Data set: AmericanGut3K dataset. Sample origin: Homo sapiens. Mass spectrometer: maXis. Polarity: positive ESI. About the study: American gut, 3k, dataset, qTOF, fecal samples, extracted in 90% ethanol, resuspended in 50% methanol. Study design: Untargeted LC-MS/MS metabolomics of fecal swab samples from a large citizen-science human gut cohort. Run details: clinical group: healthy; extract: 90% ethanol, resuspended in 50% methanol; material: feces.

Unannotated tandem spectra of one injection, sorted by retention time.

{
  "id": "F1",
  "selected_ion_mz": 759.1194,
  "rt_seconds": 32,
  "moz": [622.0276, 138.0927, 121.0647, 623.0326, 540.0066],
  "relInt": [999, 397, 220, 187, 52]
}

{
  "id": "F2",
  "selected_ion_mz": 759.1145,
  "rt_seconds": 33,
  "moz": [622.0289, 138.0910, 121.0645, 623.0312, 540.0056, 139.0947],
  "relInt": [999, 431, 244, 177, 66, 54]
}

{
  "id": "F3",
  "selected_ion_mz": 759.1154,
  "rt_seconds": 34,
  "moz": [622.0303, 138.0913, 121.0644, 623.0329, 139.0968],
  "relInt": [999, 450, 338, 129, 45]
}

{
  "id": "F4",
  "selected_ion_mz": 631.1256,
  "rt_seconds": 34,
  "moz": [175.0227, 327.0499, 193.0313, 328.0526, 332.8792, 176.0191, 152.9288, 498.1952, 407.1161, 390.0862, 287.9817, 297.0166, 318.0069, 360.0517, 518.0166, 213.0588],
  "relInt": [999, 367, 162, 74, 69, 66, 56, 56, 53, 52, 47, 47, 47, 45, 45, 41]
}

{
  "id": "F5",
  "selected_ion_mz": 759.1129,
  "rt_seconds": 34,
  "moz": [622.0272, 138.0919, 121.0642, 623.0322, 540.0042, 558.0178],
  "relInt": [999, 409, 304, 140, 91, 45]
}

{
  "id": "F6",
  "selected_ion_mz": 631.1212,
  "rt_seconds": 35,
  "moz": [175.0258, 327.0557, 193.0301, 176.0281, 420.0145, 328.0764, 464.5417, 489.1408, 163.0485, 348.9195, 132.1024, 326.0851, 309.9421, 410.4643, 457.1060, 475.0898, 328.0471, 335.9500, 493.8352, 216.9775, 483.0014, 86.0974],
  "relInt": [999, 764, 299, 224, 102, 99, 99, 99, 95, 95, 92, 92, 88, 85, 85, 82, 78, 78, 75, 71, 71, 68]
}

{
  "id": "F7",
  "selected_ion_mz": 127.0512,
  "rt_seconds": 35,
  "moz": [127.0503, 84.9583, 110.0248, 102.9734, 117.9812, 110.0067, 86.0974],
  "relInt": [999, 214, 108, 66, 44, 38, 34]
}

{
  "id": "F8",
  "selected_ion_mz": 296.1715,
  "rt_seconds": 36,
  "moz": [132.1018, 86.0965, 133.1039, 276.1424, 88.1072, 118.0530, 167.1119, 87.0975, 256.9404, 224.9681, 252.0995, 125.0972, 213.8574, 138.0980, 238.9544, 188.0560, 230.1427, 252.9634, 226.9508, 168.0340, 239.1956, 279.0468],
  "relInt": [999, 323, 184, 135, 84, 72, 69, 67, 63, 61, 61, 57, 57, 55, 55, 51, 47, 47, 45, 43, 43, 43]
}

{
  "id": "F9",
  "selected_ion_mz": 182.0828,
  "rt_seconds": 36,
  "moz": [136.0749, 165.0538, 182.0814, 123.0441, 159.9694, 97.9681, 147.0477, 141.9613, 113.9643, 166.0591, 103.0377, 137.0793],
  "relInt": [999, 874, 506, 282, 97, 79, 79, 74, 73, 61, 55, 53]
}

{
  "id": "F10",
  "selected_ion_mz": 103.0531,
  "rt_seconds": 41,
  "moz": [103.0536, 79.5149, 96.4137],
  "relInt": [999, 76, 58]
}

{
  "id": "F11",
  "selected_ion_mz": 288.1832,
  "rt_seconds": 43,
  "moz": [138.0923, 121.0644, 139.0920, 105.9746, 122.0662, 150.0546, 226.0727, 85.1033, 139.0019, 139.0400, 219.0233, 227.0967, 95.0489, 103.0546, 219.0630, 211.1085, 242.0272, 98.9760, 195.0780, 244.0400, 243.0456, 271.1284],
  "relInt": [999, 944, 277, 129, 119, 111, 103, 87, 87, 87, 74, 74, 71, 71, 71, 69, 69, 66, 66, 66, 63, 61]
}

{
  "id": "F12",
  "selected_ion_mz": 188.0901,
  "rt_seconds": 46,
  "moz": [84.0435, 128.9460, 145.9554, 117.9364, 129.0961, 142.1278, 112.0765, 90.9467, 164.9570, 126.0924, 129.9484, 159.0118, 147.9689, 114.0936, 159.9685, 142.0717, 146.9619, 152.0643, 119.9727, 182.9448, 123.0403, 181.9504],
  "relInt": [999, 658, 593, 395, 384, 384, 329, 318, 318, 296, 296, 296, 285, 263, 263, 253, 253, 253, 241, 241, 231, 220]
}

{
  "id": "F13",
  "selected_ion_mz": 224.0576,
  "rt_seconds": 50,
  "moz": [162.0550, 206.0427, 163.0593, 164.0325, 134.0623, 127.0628, 108.0422, 162.0309, 165.0378, 153.9469, 142.9583, 162.9334, 205.1257, 177.0546],
  "relInt": [999, 294, 292, 90, 86, 74, 67, 67, 67, 60, 58, 53, 46, 44]
}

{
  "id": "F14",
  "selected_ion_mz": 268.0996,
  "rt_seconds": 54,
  "moz": [136.0611, 137.0464, 152.0573, 268.0995, 209.0019, 153.0406, 130.9733, 133.0479, 136.0342, 163.0973, 252.1177, 207.9986, 138.0622, 121.0637, 117.0555, 238.1134, 266.0726, 138.0282, 225.9658],
  "relInt": [999, 541, 161, 153, 105, 102, 87, 84, 84, 84, 78, 75, 69, 66, 63, 63, 63, 57, 57]
}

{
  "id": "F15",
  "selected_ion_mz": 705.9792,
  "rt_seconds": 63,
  "moz": [644.0098, 705.9838, 602.0193, 397.9240, 644.9777, 603.0292, 117.9181, 656.8527, 685.9493, 621.9873, 645.0100, 322.8055, 424.0976, 539.0923, 445.8946, 562.0143, 202.0200, 192.0063, 393.9741, 229.9229, 579.5637, 657.9995],
  "relInt": [999, 711, 313, 125, 119, 106, 97, 97, 97, 94, 94, 91, 91, 91, 88, 88, 81, 78, 78, 75, 75, 75]
}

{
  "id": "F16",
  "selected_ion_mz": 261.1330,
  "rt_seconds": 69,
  "moz": [261.1327, 257.2913, 87.0631, 244.1137, 195.9124, 235.0318, 237.9590, 197.1921, 234.0595, 165.0881, 166.9815, 127.8912],
  "relInt": [999, 107, 101, 101, 88, 85, 81, 72, 72, 65, 59, 55]
}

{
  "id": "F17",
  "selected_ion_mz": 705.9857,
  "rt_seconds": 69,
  "moz": [644.0120, 705.9772, 645.0065, 507.4158, 470.5646, 455.9228, 88.1110, 270.0422, 597.3617, 222.1550, 601.9055, 626.3128, 544.7590, 644.9423, 646.0136, 665.1105, 685.9766, 142.9469, 120.0800, 268.9802, 510.8955, 311.9402],
  "relInt": [999, 609, 229, 98, 90, 85, 82, 82, 79, 76, 74, 71, 68, 65, 65, 65, 65, 60, 57, 57, 57, 55]
}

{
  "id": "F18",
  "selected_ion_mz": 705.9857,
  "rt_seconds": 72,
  "moz": [644.0144, 645.0135, 705.9807, 635.4129, 602.0668, 587.3769, 182.9920, 277.9628, 599.4962, 622.0291, 636.6216, 393.9583, 656.8187, 432.9167, 623.0521, 644.0779, 346.9130, 601.9914, 325.0067, 350.9991, 418.9823, 610.5577],
  "relInt": [999, 433, 354, 97, 89, 84, 81, 81, 81, 79, 79, 73, 71, 66, 66, 66, 63, 63, 58, 58, 58, 58]
}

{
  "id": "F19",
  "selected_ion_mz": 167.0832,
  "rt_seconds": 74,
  "moz": [120.0807, 121.0841, 149.0614],
  "relInt": [999, 117, 51]
}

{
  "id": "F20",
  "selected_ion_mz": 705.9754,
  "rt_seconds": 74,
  "moz": [644.0084, 705.9847, 602.0215, 622.0338, 529.4059, 552.8857, 645.0388, 623.2562, 355.1284, 637.9634, 239.9713, 549.4763, 541.9833, 685.9670, 428.8391, 639.9619, 245.9588, 477.9115, 533.1165, 499.9906, 667.0483, 677.9974],
  "relInt": [999, 358, 166, 127, 124, 107, 102, 96, 93, 79, 73, 71, 59, 59, 56, 56, 54, 51, 51, 48, 48, 45]
}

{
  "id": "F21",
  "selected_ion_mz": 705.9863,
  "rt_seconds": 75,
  "moz": [705.9803, 644.0082, 645.0090, 517.9988, 646.0112, 228.9790, 290.9282, 542.0126, 405.1158, 602.0357, 627.0182, 204.9643, 528.7276, 245.9277, 251.9513, 669.0224, 413.9684, 435.9899, 278.9675, 504.0080, 646.4265, 464.9082],
  "relInt": [999, 977, 370, 146, 137, 131, 112, 96, 93, 87, 87, 78, 78, 72, 72, 68, 65, 65, 62, 62, 62, 59]
}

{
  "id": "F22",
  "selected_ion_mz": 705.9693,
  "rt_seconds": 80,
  "moz": [644.0139, 705.9744, 645.0120, 602.0173, 456.0410, 437.9689, 485.4030, 419.8821, 432.9308, 649.8478, 287.9497, 412.9575, 384.8630, 643.7884, 167.9377, 311.9473, 582.0149, 372.9687, 446.7280, 455.9771, 561.9832, 622.0150],
  "relInt": [999, 348, 273, 165, 106, 70, 70, 68, 68, 68, 63, 59, 56, 52, 50, 50, 47, 45, 45, 43, 43, 43]
}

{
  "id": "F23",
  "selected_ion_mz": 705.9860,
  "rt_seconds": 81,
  "moz": [644.0087, 705.9873, 645.0062, 602.0207, 657.9790, 317.0990, 521.0145, 685.9723, 344.0863, 582.0137, 323.9335, 360.6648, 665.9542, 332.9562, 644.5416, 668.8402, 88.1149, 539.8748, 275.9780, 278.0794, 456.0448, 643.8812],
  "relInt": [999, 543, 430, 365, 83, 74, 72, 72, 70, 64, 62, 59, 59, 57, 57, 55, 53, 53, 51, 51, 51, 51]
}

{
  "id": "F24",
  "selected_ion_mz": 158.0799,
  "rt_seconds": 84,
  "moz": [158.0813, 112.0769, 125.0017, 116.9773, 95.0870, 97.9705, 142.9878, 84.0440, 153.9551, 128.9466, 130.0876, 148.0278, 137.0383, 113.0821, 116.9517, 146.9589, 106.9905, 117.9356, 135.9489, 139.9818, 123.9456],
  "relInt": [999, 177, 164, 152, 85, 81, 77, 75, 71, 69, 62, 56, 52, 50, 48, 48, 44, 44, 44, 37, 35]
}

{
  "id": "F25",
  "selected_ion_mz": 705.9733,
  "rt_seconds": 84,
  "moz": [644.0156, 705.9811, 645.0126, 582.0363, 671.9498, 219.0264, 424.2639, 602.0218, 635.8514, 128.0724, 368.8839, 577.0579, 597.9645, 568.8496, 580.8439, 673.8016, 332.9834, 212.9155, 680.8754, 86.9082, 223.9920, 645.9804],
  "relInt": [999, 521, 355, 116, 93, 75, 70, 70, 70, 68, 65, 63, 63, 60, 60, 60, 58, 55, 55, 53, 53, 53]
}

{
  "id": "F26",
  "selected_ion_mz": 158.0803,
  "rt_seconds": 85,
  "moz": [158.0836, 116.9754, 84.0462, 112.0767, 128.9512, 125.0018, 113.1138, 106.9948, 111.9707, 112.1180, 76.9304, 130.0186, 134.9912, 138.0281, 140.0703, 107.9519, 85.0469, 92.9516, 153.9565, 114.9702, 135.9448],
  "relInt": [999, 267, 244, 231, 154, 141, 119, 109, 96, 96, 93, 93, 93, 93, 93, 87, 77, 71, 71, 55, 51]
}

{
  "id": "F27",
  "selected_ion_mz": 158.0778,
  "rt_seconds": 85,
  "moz": [158.0806, 125.0011, 112.0759, 128.9513, 134.9893, 146.9618, 106.9937, 125.9714, 133.9796, 116.9753, 84.0408, 142.9752, 153.9542, 84.9535, 113.9659, 116.0006],
  "relInt": [999, 295, 143, 136, 125, 104, 93, 66, 66, 64, 63, 54, 50, 38, 36, 29]
}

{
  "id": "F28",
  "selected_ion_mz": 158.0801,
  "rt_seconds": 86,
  "moz": [158.0800, 112.0779, 100.0713, 128.9488, 84.0445, 141.9622, 133.9816, 88.0526, 113.9604, 134.9783, 130.0441, 139.0719, 130.0898, 138.9698, 125.0017, 116.9729],
  "relInt": [999, 261, 154, 146, 138, 110, 104, 76, 76, 76, 73, 70, 63, 63, 60, 44]
}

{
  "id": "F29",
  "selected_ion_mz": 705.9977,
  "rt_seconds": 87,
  "moz": [644.0118, 622.0174, 645.0510, 622.0648, 685.7748, 319.9029, 494.9354, 309.9495, 645.0124, 519.9465, 287.9599, 125.0304, 268.9879, 311.9480, 463.2635, 530.4350, 536.0845, 623.0061, 453.9211, 556.9960, 603.0255, 221.9336],
  "relInt": [999, 105, 97, 83, 83, 76, 76, 73, 73, 71, 68, 66, 66, 63, 61, 61, 61, 61, 58, 56, 56, 54]
}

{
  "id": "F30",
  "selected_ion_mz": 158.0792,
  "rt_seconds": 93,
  "moz": [158.0817, 112.0755, 106.9961, 139.9641, 125.0043, 84.0500, 78.9607, 142.9832, 153.9527, 97.9689, 100.0754, 116.9763, 135.9494, 134.9868, 140.9843, 146.9608, 77.0040, 115.9656],
  "relInt": [999, 170, 115, 112, 86, 49, 44, 39, 39, 38, 35, 34, 32, 28, 27, 27, 24, 24]
}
